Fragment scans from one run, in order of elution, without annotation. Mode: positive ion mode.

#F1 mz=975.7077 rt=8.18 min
DOMINANT (over 70%): 346.335, 347.338
MAJOR (30 to 70%): 348.341
TRACE (up to 10%): 110.850, 155.011, 181.083, 273.302, 283.264, 315.305, 315.338, 426.303, 488.357, 525.155, 715.230

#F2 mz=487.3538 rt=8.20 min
DOMINANT (over 70%): 347.338
MINOR (10 to 30%): 346.336
TRACE (up to 10%): 155.011, 247.147, 273.304, 316.343

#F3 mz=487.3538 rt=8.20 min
DOMINANT (over 70%): 470.376
MAJOR (30 to 70%): 347.376
MINOR (10 to 30%): 346.382, 469.361
TRACE (up to 10%): 427.415

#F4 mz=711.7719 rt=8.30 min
DOMINANT (over 70%): 693.549
MAJOR (30 to 70%): 651.220
MINOR (10 to 30%): 581.595, 597.500, 623.447, 637.368, 648.564, 652.381, 653.471, 655.406, 665.666, 675.493, 676.575, 694.510

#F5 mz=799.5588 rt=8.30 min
DOMINANT (over 70%): 678.751, 781.576
MAJOR (30 to 70%): 221.112, 313.172, 357.193
MINOR (10 to 30%): 177.045, 199.106, 309.231, 363.778, 385.445, 656.703, 725.125, 739.407, 747.030

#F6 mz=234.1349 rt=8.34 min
DOMINANT (over 70%): 234.132
TRACE (up to 10%): 98.945, 103.967, 121.070, 122.009, 145.140, 176.990, 203.027, 216.072, 216.140

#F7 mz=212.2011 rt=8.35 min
DOMINANT (over 70%): 86.121, 195.239
MAJOR (30 to 70%): 136.134, 141.155, 179.148, 194.172
MINOR (10 to 30%): 178.208, 180.168
TRACE (up to 10%): 123.114, 139.106, 140.177, 155.195, 166.205, 176.182

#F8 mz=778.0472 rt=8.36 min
DOMINANT (over 70%): 657.113, 759.634
MAJOR (30 to 70%): 177.064, 221.160, 313.168, 341.863, 357.395, 717.345, 725.077, 746.874, 760.688
MINOR (10 to 30%): 265.252, 319.817, 363.804

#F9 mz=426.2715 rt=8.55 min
DOMINANT (over 70%): 105.070, 106.074
MINOR (10 to 30%): 107.077, 367.285
TRACE (up to 10%): 144.103, 226.133, 227.137, 252.148, 265.254, 283.265, 302.164, 303.168, 330.197, 331.198

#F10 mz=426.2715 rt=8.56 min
DOMINANT (over 70%): 302.134, 303.121
MAJOR (30 to 70%): 226.100
MINOR (10 to 30%): 105.022, 225.104, 227.102, 301.160
TRACE (up to 10%): 106.026, 330.228, 331.175, 367.331, 408.386, 409.265

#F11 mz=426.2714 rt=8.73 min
DOMINANT (over 70%): 105.070, 106.074
MINOR (10 to 30%): 107.077
TRACE (up to 10%): 226.132, 227.134, 252.148, 253.152, 302.165, 303.167, 330.195, 331.198

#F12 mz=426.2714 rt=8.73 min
DOMINANT (over 70%): 302.149, 303.150
MAJOR (30 to 70%): 226.089
MINOR (10 to 30%): 225.075, 227.167, 301.129
TRACE (up to 10%): 105.093, 106.030, 330.197, 331.226, 381.300, 408.202, 409.320

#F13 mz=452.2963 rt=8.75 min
DOMINANT (over 70%): 434.403
MAJOR (30 to 70%): 435.371
MINOR (10 to 30%): 392.356, 393.346, 416.271, 433.421
TRACE (up to 10%): 123.149, 191.170, 239.166, 378.428, 389.437, 394.358, 406.433, 417.415

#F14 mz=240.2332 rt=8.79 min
DOMINANT (over 70%): 100.103, 222.094
MAJOR (30 to 70%): 150.097, 180.149, 223.246
MINOR (10 to 30%): 136.092, 152.153, 154.065, 155.196, 164.103, 168.191, 198.176, 206.217, 207.201

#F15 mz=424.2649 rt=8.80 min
DOMINANT (over 70%): 301.113
MAJOR (30 to 70%): 225.079
MINOR (10 to 30%): 406.398
TRACE (up to 10%): 105.131, 209.169, 329.177

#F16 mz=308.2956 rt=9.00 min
DOMINANT (over 70%): 100.082, 290.136
MAJOR (30 to 70%): 176.012, 226.183
MINOR (10 to 30%): 128.998, 171.110, 182.167, 191.110, 194.184, 209.166, 210.211, 218.100, 248.158, 291.163

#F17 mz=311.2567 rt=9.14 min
DOMINANT (over 70%): 268.175, 293.121
MAJOR (30 to 70%): 151.099, 275.251, 282.335
MINOR (10 to 30%): 109.142, 123.138, 127.128, 137.054, 177.157, 179.185, 191.180, 251.234
TRACE (up to 10%): 265.195

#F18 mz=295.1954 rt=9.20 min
DOMINANT (over 70%): 277.227
MINOR (10 to 30%): 123.058, 149.171, 259.288
TRACE (up to 10%): 135.155, 137.157, 167.181, 181.169, 195.159, 207.144, 219.255, 221.154, 235.129, 278.310

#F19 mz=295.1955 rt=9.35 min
DOMINANT (over 70%): 277.171
MINOR (10 to 30%): 123.083, 137.124, 249.252, 259.297
TRACE (up to 10%): 109.146, 125.144, 151.109, 193.230, 207.194, 231.113, 237.256, 253.166, 276.071

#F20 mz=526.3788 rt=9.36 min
DOMINANT (over 70%): 508.385
MINOR (10 to 30%): 184.027, 507.423
TRACE (up to 10%): 185.034, 186.018, 506.463

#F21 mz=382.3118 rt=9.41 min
DOMINANT (over 70%): 300.208
MINOR (10 to 30%): 364.416
TRACE (up to 10%): 159.160, 173.145, 255.259, 336.209, 341.207, 346.312, 365.389

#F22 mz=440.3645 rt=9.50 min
DOMINANT (over 70%): 422.338
MAJOR (30 to 70%): 423.321
MINOR (10 to 30%): 380.208, 394.327
TRACE (up to 10%): 123.088, 310.319, 377.375, 381.324, 382.380, 384.220, 395.304, 404.457, 405.353, 421.440

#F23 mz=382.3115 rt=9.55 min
DOMINANT (over 70%): 300.203
MAJOR (30 to 70%): 322.257, 364.317
MINOR (10 to 30%): 365.351
TRACE (up to 10%): 153.097, 173.164, 268.262, 294.196, 301.292, 320.943, 324.236, 336.287, 337.363, 346.310

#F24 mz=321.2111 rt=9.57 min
DOMINANT (over 70%): 303.212
MINOR (10 to 30%): 195.107, 261.269, 263.255, 285.338
TRACE (up to 10%): 109.145, 123.120, 137.173, 177.112, 193.245, 215.165, 275.095, 302.302, 304.245

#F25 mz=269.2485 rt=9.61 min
DOMINANT (over 70%): 155.134, 251.132
MAJOR (30 to 70%): 115.112, 233.226
MINOR (10 to 30%): 123.129, 137.167, 170.126, 195.246, 211.117, 213.174, 252.193
TRACE (up to 10%): 165.201, 191.191, 209.268

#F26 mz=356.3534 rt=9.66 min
DOMINANT (over 70%): 338.229
MINOR (10 to 30%): 296.278, 311.274, 320.271, 339.219
TRACE (up to 10%): 251.194, 268.179, 282.262, 293.172, 297.210, 298.312, 310.224, 321.218, 337.352

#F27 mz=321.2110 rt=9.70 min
DOMINANT (over 70%): 321.212
TRACE (up to 10%): 109.102, 123.081, 123.117, 137.097

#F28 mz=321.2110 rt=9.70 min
DOMINANT (over 70%): 303.214
MINOR (10 to 30%): 195.161, 261.264, 263.153, 285.297
TRACE (up to 10%): 109.147, 123.130, 133.141, 151.080, 193.181, 222.158, 275.281, 279.036, 304.231

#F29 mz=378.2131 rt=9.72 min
DOMINANT (over 70%): 360.252
MINOR (10 to 30%): 318.315, 336.276
TRACE (up to 10%): 97.118, 99.114, 123.123, 191.033, 248.170, 279.335, 301.238, 320.284, 332.315, 333.321, 361.248

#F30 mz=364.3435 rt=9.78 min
DOMINANT (over 70%): 347.260
MAJOR (30 to 70%): 272.266, 346.334
MINOR (10 to 30%): 271.335, 290.222
TRACE (up to 10%): 123.095, 253.283, 254.244, 289.286, 304.197, 305.279, 307.108, 328.300, 345.128

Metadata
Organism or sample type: Homo sapiens
Mass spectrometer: LTQ Orbitrap Velos
This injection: strain: HEK293T-ACE2; treatment: SARS-CoV-2 infection (USA-WA1/2020); time: 24 h; material: cells
Title: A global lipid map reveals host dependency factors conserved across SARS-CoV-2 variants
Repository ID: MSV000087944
